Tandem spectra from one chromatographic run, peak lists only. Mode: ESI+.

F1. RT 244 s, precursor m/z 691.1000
No.,mz,RA
1,100.0202,7
2,128.0527,14
3,289.0582,6
4,303.0176,4
5,321.0273,13
6,349.0255,60
7,367.0361,100
8,383.9929,4
9,397.0621,13
10,441.0514,23
11,486.0736,5
12,613.1190,6
13,691.0930,7

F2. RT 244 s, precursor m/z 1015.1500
No.,mz,RA
1,100.0215,6
2,128.0527,19
3,321.0276,9
4,325.0671,5
5,349.0253,58
6,367.0359,100
7,383.9933,6
8,397.0616,14
9,441.0511,25
10,486.0728,6
11,613.1183,8
12,691.0955,27

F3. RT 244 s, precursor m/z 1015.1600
No.,mz,RA
1,100.0214,7
2,128.0527,17
3,303.0187,4
4,321.0278,10
5,325.0673,5
6,349.0253,59
7,367.0359,100
8,383.9925,5
9,397.0616,16
10,441.0515,24
11,486.0722,6
12,613.1173,9
13,691.0958,28

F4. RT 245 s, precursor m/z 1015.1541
No.,mz,RA
1,100.0200,6
2,128.0510,15
3,289.0580,4
4,321.0278,10
5,325.0670,5
6,349.0252,58
7,367.0360,100
8,397.0617,15
9,441.0516,24
10,486.0717,5
11,613.1177,10
12,691.0959,28

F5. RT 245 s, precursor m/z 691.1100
No.,mz,RA
1,100.0215,7
2,128.0527,14
3,289.0582,6
4,303.0376,4
5,321.0279,13
6,349.0254,66
7,367.0361,100
8,383.9934,5
9,397.0618,14
10,441.0513,22
11,486.0731,5
12,613.1182,6

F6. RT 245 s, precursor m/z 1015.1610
No.,mz,RA
1,100.0215,7
2,128.0527,18
3,289.0580,4
4,321.0273,10
5,325.0670,4
6,349.0253,61
7,367.0359,100
8,383.9944,5
9,397.0617,13
10,441.0515,23
11,486.0738,5
12,613.1175,8
13,691.0956,28

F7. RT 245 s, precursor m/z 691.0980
No.,mz,RA
1,100.0215,7
2,128.0527,13
3,289.0577,6
4,303.0371,4
5,321.0273,12
6,349.0253,61
7,367.0360,100
8,383.9937,5
9,397.0615,14
10,441.0512,24
11,613.1178,6
12,691.0935,8

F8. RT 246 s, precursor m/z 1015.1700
No.,mz,RA
1,100.0214,6
2,128.0527,18
3,321.0274,9
4,325.0672,6
5,349.0252,59
6,367.0359,100
7,383.9941,4
8,397.0618,15
9,441.0514,22
10,486.0734,5
11,613.1198,10
12,691.0955,31

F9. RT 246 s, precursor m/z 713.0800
No.,mz,RA
1,128.0530,12
2,371.0072,11
3,389.0181,74
4,404.9950,12
5,475.0009,17
6,508.0534,37
7,566.0446,16
8,575.0975,13
9,578.0427,33
10,589.1117,35
11,594.0197,10
12,612.0297,100
13,669.0856,15
14,713.0771,55

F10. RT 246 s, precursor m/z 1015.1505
No.,mz,RA
1,100.0215,5
2,128.0527,18
3,303.0190,5
4,321.0286,9
5,325.0676,4
6,349.0253,57
7,367.0359,100
8,383.9933,5
9,397.0620,16
10,441.0522,26
11,486.0723,5
12,613.1199,9
13,647.1058,4
14,691.0958,26

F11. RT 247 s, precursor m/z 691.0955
No.,mz,RA
1,100.0215,7
2,128.0527,15
3,289.0578,5
4,303.0374,4
5,321.0273,12
6,349.0254,59
7,367.0359,100
8,383.9938,4
9,397.0616,13
10,441.0513,23
11,486.0725,5
12,613.1179,7
13,691.0964,9

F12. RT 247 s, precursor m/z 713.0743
No.,mz,RA
1,128.0527,6
2,371.0074,11
3,389.0178,72
4,404.9944,15
5,474.9991,18
6,508.0550,37
7,566.0444,12
8,575.1011,12
9,578.0432,27
10,589.1119,34
11,594.0168,7
12,612.0300,100
13,669.0873,20
14,713.0767,55

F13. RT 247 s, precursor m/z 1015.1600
No.,mz,RA
1,100.0212,5
2,128.0526,20
3,321.0307,13
4,349.0254,56
5,367.0357,100
6,383.9942,4
7,397.0622,8
8,441.0526,22
9,613.1171,5
10,647.1061,4
11,691.0934,37

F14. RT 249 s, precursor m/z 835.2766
No.,mz,RA
1,84.0447,4
2,121.0283,55
3,150.0551,16
4,159.0764,83
5,178.0498,29
6,185.0919,100
7,242.1137,14
8,269.1151,5
9,279.0972,31
10,362.1344,52
11,463.1771,4
12,557.1891,13

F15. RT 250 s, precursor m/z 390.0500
No.,mz,RA
1,280.0036,5
2,289.0576,7
3,303.0414,6
4,321.0317,10
5,349.0253,55
6,367.0359,100

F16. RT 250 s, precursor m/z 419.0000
No.,mz,RA
1,289.0087,100
2,293.0034,6
3,300.0016,6
4,301.0076,5
5,307.0190,15
6,320.9985,13
7,333.9886,57

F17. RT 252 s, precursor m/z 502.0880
No.,mz,RA
1,100.0213,12
2,116.9827,13
3,120.0442,13
4,137.0054,21
5,175.0865,78
6,178.0316,6
7,187.0864,10
8,190.0320,71
9,221.0742,35
10,233.0745,31
11,236.0197,100
12,277.0454,22
13,297.1089,6
14,410.0972,5

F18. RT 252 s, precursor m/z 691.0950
No.,mz,RA
1,100.0213,9
2,128.0526,15
3,289.0579,5
4,303.0375,5
5,321.0286,13
6,349.0254,56
7,367.0360,100
8,383.9944,5
9,397.0612,14
10,441.0524,21
11,486.0721,5
12,553.1138,4
13,613.1156,5
14,691.0947,10

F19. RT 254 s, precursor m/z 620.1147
No.,mz,RA
1,321.0308,5
2,349.0254,48
3,367.0356,100
4,588.0878,21

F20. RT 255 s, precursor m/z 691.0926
No.,mz,RA
1,100.0216,8
2,128.0527,13
3,289.0590,8
4,321.0305,11
5,349.0255,66
6,367.0358,100
7,397.0615,15
8,441.0521,25
9,613.1149,7
10,691.0883,11

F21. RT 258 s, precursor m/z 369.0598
No.,mz,RA
1,100.0215,100
2,126.0370,6
3,144.0112,72
4,148.9641,10
5,170.0268,16
6,178.0320,35
7,180.0476,23
8,190.0166,6
9,190.0317,21
10,219.0579,7
11,220.0662,7
12,224.0197,60
13,279.0612,9
14,369.0565,25

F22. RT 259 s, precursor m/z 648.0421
No.,mz,RA
1,102.9671,11
2,120.0443,33
3,130.9622,16
4,136.0427,53
5,137.0054,19
6,206.0276,11
7,219.0350,40
8,220.0428,12
9,249.9991,100
10,252.0145,11
11,264.0145,77
12,288.0147,4
13,365.9758,12
14,385.0355,5

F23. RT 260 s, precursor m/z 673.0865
No.,mz,RA
1,94.0652,8
2,100.0215,10
3,128.0528,38
4,172.0427,13
5,190.0320,9
6,246.0018,13
7,321.0270,10
8,325.0670,29
9,347.0499,26
10,349.0220,54
11,367.0361,100
12,494.0494,9
13,538.0513,10
14,673.0867,47

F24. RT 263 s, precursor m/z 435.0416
No.,mz,RA
1,131.8511,4
2,208.0236,5
3,208.0430,7
4,209.0453,6
5,210.0387,7
6,228.0088,100
7,230.0246,23
8,255.1335,7
9,303.2427,34
10,435.0416,6

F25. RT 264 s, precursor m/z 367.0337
No.,mz,RA
1,143.9104,4
2,255.1321,8
3,299.1228,5
4,321.0304,8
5,324.0210,16
6,349.0260,67
7,353.3270,5
8,367.0360,100

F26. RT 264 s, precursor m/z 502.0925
No.,mz,RA
1,100.0215,16
2,116.9828,11
3,120.0443,8
4,137.0055,18
5,175.0865,77
6,187.0865,10
7,190.0320,66
8,221.0743,43
9,233.0740,31
10,236.0198,100
11,277.0459,21
12,410.0984,9
13,425.0442,7
14,456.0872,8

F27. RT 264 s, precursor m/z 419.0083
No.,mz,RA
1,289.0088,100
2,293.0041,5
3,300.0005,9
4,301.0092,6
5,307.0190,16
6,320.9973,14
7,333.9889,65

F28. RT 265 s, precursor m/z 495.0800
No.,mz,RA
1,164.9225,5
2,168.8260,5
3,230.0242,45
4,233.1691,5
5,256.0212,78
6,288.0471,100

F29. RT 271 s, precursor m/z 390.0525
No.,mz,RA
1,263.0422,5
2,280.0029,5
3,289.0574,7
4,303.0422,6
5,321.0281,12
6,349.0255,62
7,367.0362,100

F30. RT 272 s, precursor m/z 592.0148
No.,mz,RA
1,100.0215,16
2,128.0529,18
3,146.0270,12
4,343.0051,5
5,358.9959,7
6,389.0060,7
7,405.0021,11
8,428.9823,11
9,430.9990,5
10,444.9610,7
11,474.9895,100
12,488.0186,6
13,490.9669,19
14,592.0148,49

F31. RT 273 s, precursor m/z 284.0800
No.,mz,RA
1,188.0939,23
2,189.0979,94
3,201.1021,11
4,202.1054,100
5,236.0930,79
6,237.0863,12
7,238.0885,75
8,284.0764,30

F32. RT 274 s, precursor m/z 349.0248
No.,mz,RA
1,236.0326,4
2,261.0271,6
3,263.0441,6
4,277.0226,4
5,277.0578,11
6,280.0033,21
7,282.0208,10
8,289.0566,19
9,303.0396,20
10,306.0082,4
11,316.0446,5
12,321.0269,36
13,323.0443,6
14,349.0258,100

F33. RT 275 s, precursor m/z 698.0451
No.,mz,RA
1,100.0216,10
2,128.0526,8
3,190.0325,11
4,290.9457,10
5,314.9707,27
6,325.0678,51
7,329.9945,100
8,348.0063,26
9,373.9846,20
10,391.9955,23
11,410.0053,7
12,563.0112,10
13,620.0691,6
14,698.0444,33

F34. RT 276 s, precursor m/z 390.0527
No.,mz,RA
1,289.0581,8
2,303.0411,9
3,321.0280,14
4,349.0256,59
5,367.0363,100

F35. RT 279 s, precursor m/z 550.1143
No.,mz,RA
1,120.0444,14
2,121.0283,8
3,134.0268,7
4,146.0270,29
5,172.0428,11
6,174.0546,6
7,176.0706,10
8,178.0321,13
9,181.1008,20
10,189.0691,49
11,206.0296,7
12,208.0426,100
13,309.0898,25
14,343.0779,24

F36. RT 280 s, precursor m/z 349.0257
No.,mz,RA
1,94.0652,3
2,238.0107,3
3,263.0437,12
4,277.0552,3
5,279.0367,3
6,280.0042,15
7,282.0218,4
8,289.0578,24
9,303.0360,17
10,306.0074,4
11,316.0437,5
12,321.0278,28
13,323.0466,6
14,349.0255,100

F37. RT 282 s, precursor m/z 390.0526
No.,mz,RA
1,289.0583,10
2,303.0417,6
3,321.0270,10
4,349.0255,57
5,367.0362,100

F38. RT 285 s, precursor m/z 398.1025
No.,mz,RA
1,85.0107,14
2,102.0370,8
3,118.9982,11
4,144.0478,14
5,160.0253,13
6,175.0865,27
7,178.0358,22
8,190.0320,65
9,191.0670,100
10,219.0621,35
11,220.0668,10
12,221.0746,26
13,380.0924,29
14,398.1024,83

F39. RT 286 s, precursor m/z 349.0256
No.,mz,RA
1,238.0097,4
2,263.0422,8
3,277.0224,7
4,277.0569,5
5,279.0376,6
6,280.0039,23
7,281.0520,5
8,289.0560,29
9,294.9601,6
10,303.0376,20
11,316.0427,5
12,321.0280,31
13,323.0437,5
14,349.0254,100

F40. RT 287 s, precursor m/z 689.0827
No.,mz,RA
1,128.0527,11
2,172.0426,6
3,275.0420,4
4,293.0539,11
5,303.0163,31
6,319.0336,54
7,321.0293,28
8,325.0671,51
9,349.0255,66
10,365.0205,78
11,367.0366,99
12,383.0314,100
13,689.0858,4

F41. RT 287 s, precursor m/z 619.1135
No.,mz,RA
1,205.0428,36
2,208.0426,50
3,231.0589,6
4,275.0303,11
5,336.0794,8
6,367.0370,8
7,394.0669,8
8,412.0782,100

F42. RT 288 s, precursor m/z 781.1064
No.,mz,RA
1,303.0366,6
2,349.0253,50
3,367.0358,100
4,423.0568,8
5,439.0360,6
6,457.0487,16
7,556.0585,6
8,574.0720,28

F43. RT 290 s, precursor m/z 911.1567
No.,mz,RA
1,228.0090,100
2,230.0247,23
3,435.0448,12
4,467.0703,10

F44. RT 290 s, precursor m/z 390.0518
No.,mz,RA
1,280.0038,5
2,289.0578,7
3,303.0403,8
4,321.0278,12
5,349.0256,60
6,367.0361,100

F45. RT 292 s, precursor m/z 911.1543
No.,mz,RA
1,228.0090,100
2,230.0246,25
3,435.0443,25
4,467.0703,41

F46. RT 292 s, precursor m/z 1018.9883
No.,mz,RA
1,228.0091,100
2,488.9641,58
3,520.9890,16

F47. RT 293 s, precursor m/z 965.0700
No.,mz,RA
1,228.0091,100
2,277.9567,6
3,304.1205,5
4,346.2413,5
5,440.7759,4
6,467.0710,7
7,488.9630,74
8,520.9008,4
9,520.9868,18
10,532.5060,4
11,682.1901,5
12,784.2681,4
13,795.9559,4

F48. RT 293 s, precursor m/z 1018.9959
No.,mz,RA
1,228.0091,100
2,488.9642,49
3,520.9912,17

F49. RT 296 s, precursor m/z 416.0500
No.,mz,RA
1,120.0442,11
2,121.0281,7
3,137.0057,32
4,138.0090,19
5,147.0526,33
6,178.0316,15
7,179.0361,9
8,193.0408,19
9,208.0426,100
10,209.0460,92
11,210.0376,17
12,230.0266,7
13,356.1100,4
14,416.0518,25

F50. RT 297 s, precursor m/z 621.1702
No.,mz,RA
1,246.0015,27
2,269.0717,6
3,297.1089,17
4,303.0601,5
5,347.0493,100

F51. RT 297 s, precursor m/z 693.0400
No.,mz,RA
1,100.0215,100
2,128.0527,32
3,146.0268,65
4,180.0480,12
5,301.0115,6
6,340.9882,14
7,343.0046,26
8,386.9761,5
9,402.0344,8
10,404.9842,13
11,472.9777,6
12,488.0218,30
13,548.0225,9
14,693.0441,38

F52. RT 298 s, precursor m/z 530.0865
No.,mz,RA
1,91.9092,7
2,100.0217,8
3,146.0269,41
4,178.0322,22
5,190.0315,80
6,205.0429,7
7,206.0267,90
8,220.0662,100
9,222.0042,7
10,222.0242,8
11,224.0192,13
12,325.0670,88
13,395.0520,9
14,497.9651,7

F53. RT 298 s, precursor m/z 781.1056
No.,mz,RA
1,321.0321,4
2,349.0253,54
3,367.0356,100
4,423.0566,10
5,457.0459,12
6,556.0616,12
7,574.0724,20

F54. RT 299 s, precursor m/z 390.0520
No.,mz,RA
1,263.0424,6
2,280.0032,5
3,289.0579,6
4,303.0362,5
5,321.0320,10
6,349.0254,57
7,367.0359,100

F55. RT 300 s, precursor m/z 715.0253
No.,mz,RA
1,168.0089,58
2,301.0437,5
3,329.0386,100
4,408.9753,39
5,424.9536,5
6,570.0046,6
7,715.0267,19

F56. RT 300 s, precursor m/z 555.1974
No.,mz,RA
1,100.0215,100
2,175.0861,19
3,178.0325,5
4,180.0476,6
5,190.0320,13
6,221.0745,10
7,277.0457,15
8,279.0619,36
9,335.0335,15

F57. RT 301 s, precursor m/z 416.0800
No.,mz,RA
1,120.0444,10
2,121.0479,4
3,137.0054,31
4,138.0089,16
5,139.0011,5
6,147.0528,20
7,178.0319,10
8,179.0355,7
9,193.0402,11
10,208.0425,100
11,209.0457,95
12,210.0359,6
13,211.0417,5
14,370.0633,11

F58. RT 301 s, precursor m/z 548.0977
No.,mz,RA
1,121.0284,10
2,128.0529,8
3,134.0269,12
4,146.0269,68
5,146.0600,5
6,172.0422,11
7,174.0548,12
8,176.0704,23
9,178.0320,4
10,189.0690,100
11,206.0268,5
12,208.0425,32
13,309.0895,42

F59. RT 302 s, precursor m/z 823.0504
No.,mz,RA
1,120.0445,22
2,130.9619,7
3,136.0426,34
4,137.0057,7
5,172.9549,9
6,206.0271,8
7,219.0341,13
8,220.0421,13
9,249.9987,78
10,259.0109,7
11,291.9914,19
12,319.9863,100
13,385.0347,8
14,439.0236,37

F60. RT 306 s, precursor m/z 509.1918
No.,mz,RA
1,167.0854,11
2,173.0709,14
3,187.0865,12
4,188.0942,100
5,193.1010,16
6,201.1020,93
7,202.1098,13
8,204.0475,4
9,233.0736,6
10,247.0899,11
11,279.0615,13
12,445.1941,28

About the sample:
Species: Pseudomonas
Acquired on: Q Exactive
This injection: fraction: 4
Data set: Fractions Pseudomonas
